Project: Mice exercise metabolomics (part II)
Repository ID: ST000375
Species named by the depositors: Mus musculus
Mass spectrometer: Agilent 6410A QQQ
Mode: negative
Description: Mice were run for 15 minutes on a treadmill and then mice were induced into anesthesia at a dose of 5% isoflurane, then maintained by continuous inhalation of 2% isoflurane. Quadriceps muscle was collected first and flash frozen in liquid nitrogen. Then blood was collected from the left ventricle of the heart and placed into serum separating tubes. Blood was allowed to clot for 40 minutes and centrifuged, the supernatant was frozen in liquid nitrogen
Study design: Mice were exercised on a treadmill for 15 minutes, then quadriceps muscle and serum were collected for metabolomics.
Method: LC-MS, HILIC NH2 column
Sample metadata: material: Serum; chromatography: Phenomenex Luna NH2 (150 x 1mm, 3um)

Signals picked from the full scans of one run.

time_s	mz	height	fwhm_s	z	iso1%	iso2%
150	568.363	1.2e4	6	1	29	-
150	847.646	1.0e4	5	1	49	35
150	733.551	7.7e3	4	-	-	-
150	866.590	7.7e3	6	-	-	-
150	864.579	7.1e3	6	1	55	-
151	554.346	6.3e5	6	1	28	-
151	578.346	1.6e5	6	1	31	-
151	582.376	1.5e5	5	1	29	-
151	556.329	1.3e5	6	1	28	23
151	580.356	1.2e5	6	1	30	-
151	480.309	5.5e4	6	1	27	5
151	602.346	3.4e4	6	1	37	45
151	584.364	2.6e4	6	1	30	6
151	409.236	2.5e4	7	1	24	-
151	871.690	2.3e4	4	1	51	-
151	540.337	1.9e4	6	1	31	22
151	776.559	1.9e4	6	1	47	-
151	552.329	1.9e4	5	1	32	-
151	792.548	1.6e4	5	-	-	-
151	504.309	1.5e4	6	1	34	-
151	873.702	1.3e4	6	1	46	20
151	737.536	1.3e4	7	-	-	-
151	759.567	1.2e4	5	-	-	-
151	508.340	1.2e4	6	1	32	-
151	435.251	1.2e4	6	1	31	-
151	778.572	1.0e4	5	1	52	30
151	1073.673	1.0e4	4	-	-	-
151	506.324	8.9e3	6	1	35	-
151	528.298	8.1e3	8	1	29	-
151	570.343	8.0e3	8	1	32	9
151	433.236	7.6e3	7	1	27	-
151	904.571	7.6e3	5	1	49	20
151	859.689	7.5e3	5	-	-	-
151	1051.655	6.9e3	7	1	41	73
151	437.267	6.6e3	7	1	26	-
152	530.302	9.0e4	22	1	28	-
152	750.544	7.8e4	7	1	47	20
152	748.530	6.4e4	6	1	46	-
152	766.540	4.9e4	6	1	46	22
152	746.514	2.6e4	6	-	-	-
